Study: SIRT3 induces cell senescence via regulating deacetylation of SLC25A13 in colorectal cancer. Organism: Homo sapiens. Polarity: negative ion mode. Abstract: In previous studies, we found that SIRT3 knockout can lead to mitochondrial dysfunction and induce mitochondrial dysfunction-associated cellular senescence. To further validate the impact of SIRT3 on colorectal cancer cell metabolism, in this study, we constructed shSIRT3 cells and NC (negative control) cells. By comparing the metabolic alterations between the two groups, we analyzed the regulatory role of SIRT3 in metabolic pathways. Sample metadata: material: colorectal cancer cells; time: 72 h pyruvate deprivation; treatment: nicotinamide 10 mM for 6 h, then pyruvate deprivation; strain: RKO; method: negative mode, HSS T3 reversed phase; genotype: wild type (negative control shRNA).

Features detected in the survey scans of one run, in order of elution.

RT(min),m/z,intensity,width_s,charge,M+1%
0.14,241.898,4.8e6,34,1,4
0.14,214.878,2.9e6,31,-,-
0.21,89.023,1.7e7,5,-,-
0.23,243.898,2.9e6,31,-,-
0.29,231.930,2.4e6,37,-,-
0.46,89.023,1.5e7,4,-,-
0.54,88.986,1.5e7,25,-,-
0.56,235.925,8.7e6,31,-,-
0.56,207.930,6.7e6,32,-,-
0.64,209.947,3.1e6,4,1,19
0.66,158.977,3.9e7,5,1,2
0.66,272.958,1.9e7,4,1,27
0.66,289.948,4.9e6,4,-,-
0.66,386.938,4.6e6,3,-,-
0.66,159.977,4.4e6,5,1,14
0.66,175.967,4.1e6,5,1,12
0.66,275.905,3.6e6,5,-,-
0.66,304.907,2.3e6,5,1,23
0.66,192.957,2.2e6,4,-,-
0.67,130.982,4.3e6,5,1,12
0.69,226.964,1.1e7,4,1,12
0.69,200.964,2.2e6,3,-,-
0.71,112.984,1.0e8,4,-,-
0.71,294.952,1.2e7,5,-,-
0.71,634.888,3.0e6,4,1,23
0.71,702.875,2.1e6,4,1,29
0.72,246.943,2.2e6,4,-,-
0.75,316.946,1.2e8,4,1,6
0.75,384.934,1.0e8,4,1,7
0.75,248.959,9.4e7,4,1,4
0.75,452.921,9.2e7,4,1,8
0.75,520.908,7.7e7,4,1,10
0.75,588.895,6.7e7,4,-,-
0.75,656.882,4.6e7,4,-,-
0.75,180.971,4.1e7,5,1,4
0.75,536.882,1.3e7,4,1,7
0.75,928.831,1.1e7,3,-,-
0.75,468.895,1.0e7,4,1,7
0.75,400.907,7.6e6,4,-,-
0.75,332.920,6.3e6,4,-,-
0.75,800.843,5.7e6,3,-,-
0.75,808.830,5.6e6,3,-,-
0.75,962.824,5.1e6,3,-,-
0.75,1030.812,4.4e6,3,-,-
0.75,725.371,4.0e6,3,1,9
0.75,827.352,3.7e6,3,1,12
0.75,793.358,3.6e6,3,-,-
0.75,264.933,3.3e6,4,-,-
0.75,657.384,2.9e6,3,-,-
0.76,112.984,1.5e8,4,1,2
0.78,164.955,6.8e7,3,-,-
0.78,259.021,1.1e7,3,-,-
0.78,102.955,5.4e6,3,-,-
0.80,222.914,1.1e7,3,-,-
0.80,244.896,1.0e7,3,-,-
0.80,274.886,7.7e6,3,-,-
0.80,312.884,4.9e6,3,-,-
0.80,290.902,4.4e6,3,-,-
0.80,342.873,3.9e6,3,-,-
0.80,224.911,3.6e6,4,-,-
0.80,246.893,3.4e6,3,-,-
0.80,306.918,2.9e6,4,-,-
0.81,104.952,1.9e7,3,-,-
0.81,238.930,5.5e6,4,-,-
0.81,170.942,5.4e6,4,-,-
0.81,352.782,4.7e6,7,-,-
0.82,94.923,1.1e8,3,-,-
0.82,278.828,2.7e7,4,-,-
0.82,276.831,2.1e7,4,-,-
0.82,286.860,1.4e7,3,-,-
0.82,288.857,1.4e7,3,-,-
0.82,220.870,1.3e7,4,-,-
0.82,218.873,1.3e7,4,-,-
0.82,280.826,1.3e7,4,-,-
0.82,336.787,1.1e7,4,-,-
0.82,160.914,8.9e6,4,-,-
0.82,346.816,8.8e6,3,-,-
0.82,228.901,8.2e6,3,-,-
0.82,344.819,7.1e6,3,-,-
0.82,334.790,6.2e6,5,-,-
0.82,162.911,6.0e6,4,-,-
0.82,230.899,5.7e6,3,-,-
0.82,290.854,4.5e6,3,-,-
0.82,462.733,4.3e6,3,-,-
0.82,222.867,4.3e6,4,-,-
0.82,404.774,4.2e6,3,-,-
0.82,294.802,4.1e6,4,-,-
0.82,225.060,3.8e6,3,-,-
0.82,348.813,3.6e6,3,-,-
0.82,292.806,3.3e6,3,-,-
0.82,570.618,3.1e6,3,-,-
0.82,464.730,3.0e6,5,-,-
0.82,580.646,2.8e6,3,-,-
0.82,282.823,2.7e6,4,-,-
0.82,406.771,2.7e6,3,-,-
0.82,520.691,2.6e6,3,-,-
0.82,402.777,2.5e6,3,-,-
0.82,340.781,2.4e6,4,-,-
0.82,578.650,2.4e6,3,-,-
0.82,460.736,2.3e6,3,-,-
0.82,414.803,2.1e6,3,-,-
0.84,92.926,1.8e8,8,-,-
0.84,150.885,2.1e7,4,-,-
0.84,152.882,2.1e7,4,-,-
0.84,338.784,6.7e6,5,-,-
0.84,124.005,6.5e6,8,-,-
0.84,452.704,5.2e6,5,-,-
0.84,394.745,4.9e6,5,-,-
0.84,454.701,4.4e6,5,-,-
0.84,104.033,4.1e6,5,-,-
0.84,350.785,4.0e6,7,-,-
0.84,396.742,4.0e6,5,-,-
0.84,510.663,2.7e6,4,-,-
0.84,512.660,2.6e6,3,-,-
0.84,568.621,2.5e6,3,-,-
0.84,354.779,2.5e6,7,-,-
0.84,352.761,2.5e6,4,-,-
0.84,456.698,2.5e6,5,-,-
0.84,450.708,2.5e6,5,-,-
0.85,268.800,4.0e7,6,-,-
0.85,270.797,2.9e7,5,-,-
0.85,266.803,2.7e7,5,-,-
0.85,96.920,2.0e7,7,-,-
0.85,154.060,1.5e7,4,1,8
0.85,328.755,1.1e7,5,-,-
0.85,272.794,8.3e6,6,-,-
0.85,284.774,5.5e6,6,-,-
0.85,560.589,5.4e6,4,-,-
0.85,410.740,4.9e6,7,-,-
0.85,562.585,4.9e6,3,-,-
0.85,442.675,4.9e6,4,-,-
0.85,468.698,4.6e6,6,1,29
0.85,330.752,4.5e6,5,-,-
0.85,558.592,3.4e6,4,-,-
0.85,564.583,3.1e6,3,-,-
0.85,528.654,2.9e6,6,-,-
0.85,392.750,2.7e6,6,-,-
0.85,586.612,2.6e6,4,-,-
0.85,342.732,2.6e6,5,-,-
0.85,408.743,2.4e6,7,-,-
0.85,576.563,2.4e6,3,-,-
0.85,796.416,2.4e6,3,-,-
0.85,412.737,2.3e6,7,-,-
0.85,526.657,2.3e6,6,-,-
0.87,210.841,1.6e7,7,-,-
0.87,326.758,1.4e7,5,-,-
0.87,208.844,1.2e7,6,-,-
0.87,388.758,8.3e6,5,-,-
0.87,154.879,7.7e6,8,-,-
0.87,212.838,7.2e6,7,-,-
0.87,324.761,7.2e6,5,-,-
0.87,132.944,6.5e6,3,-,-
0.87,386.714,6.5e6,4,-,-
0.87,384.717,6.0e6,4,-,-
0.87,502.631,5.9e6,4,-,-
0.87,444.672,5.8e6,4,-,-
0.87,390.755,5.8e6,6,-,-
0.87,386.761,5.2e6,6,-,-
0.87,500.633,4.0e6,4,-,-
0.87,388.711,4.0e6,4,-,-
0.87,504.628,3.9e6,4,-,-
0.87,173.103,3.8e6,4,-,-
0.87,286.771,3.7e6,6,-,-
0.87,446.669,3.6e6,4,-,-
0.87,131.044,3.5e6,4,-,-
0.87,282.777,3.4e6,5,-,-
0.87,382.720,2.8e6,4,-,-
0.87,504.675,2.5e6,4,-,-
0.87,518.605,2.3e6,3,-,-
0.87,446.717,2.1e6,5,-,-
0.87,404.732,2.1e6,5,-,-
0.88,118.049,2.1e7,4,1,6
0.88,330.800,1.3e7,7,-,-
0.88,328.803,9.0e6,8,-,-
0.88,132.028,8.1e6,5,-,-
0.88,176.008,7.6e6,4,-,-
0.88,332.797,6.0e6,7,-,-
0.88,145.060,3.0e6,5,-,-
0.88,110.897,2.4e6,11,-,-
0.88,178.005,2.3e6,4,-,-
0.88,181.964,2.2e6,7,-,-
0.88,350.029,2.2e6,4,-,-
0.89,215.031,1.2e8,4,1,7
0.89,146.044,8.3e7,4,1,6
0.89,78.957,6.1e7,3,-,-
0.89,195.049,1.5e7,4,1,5
0.89,204.003,1.4e7,4,-,-
0.89,187.036,1.4e7,3,-,-
0.89,270.844,1.3e7,8,-,-
0.89,272.841,1.2e7,8,-,-
0.89,292.071,1.1e7,5,1,10
0.89,128.033,8.3e6,3,-,-
0.89,225.985,7.5e6,4,-,-
0.89,242.079,6.7e6,5,-,-
0.89,214.047,6.7e6,7,-,-
0.89,275.053,5.4e6,4,-,-
0.89,250.859,5.3e6,6,-,-
0.89,206.000,4.5e6,4,-,-
0.89,189.033,4.4e6,3,-,-
0.89,140.010,4.3e6,7,-,-
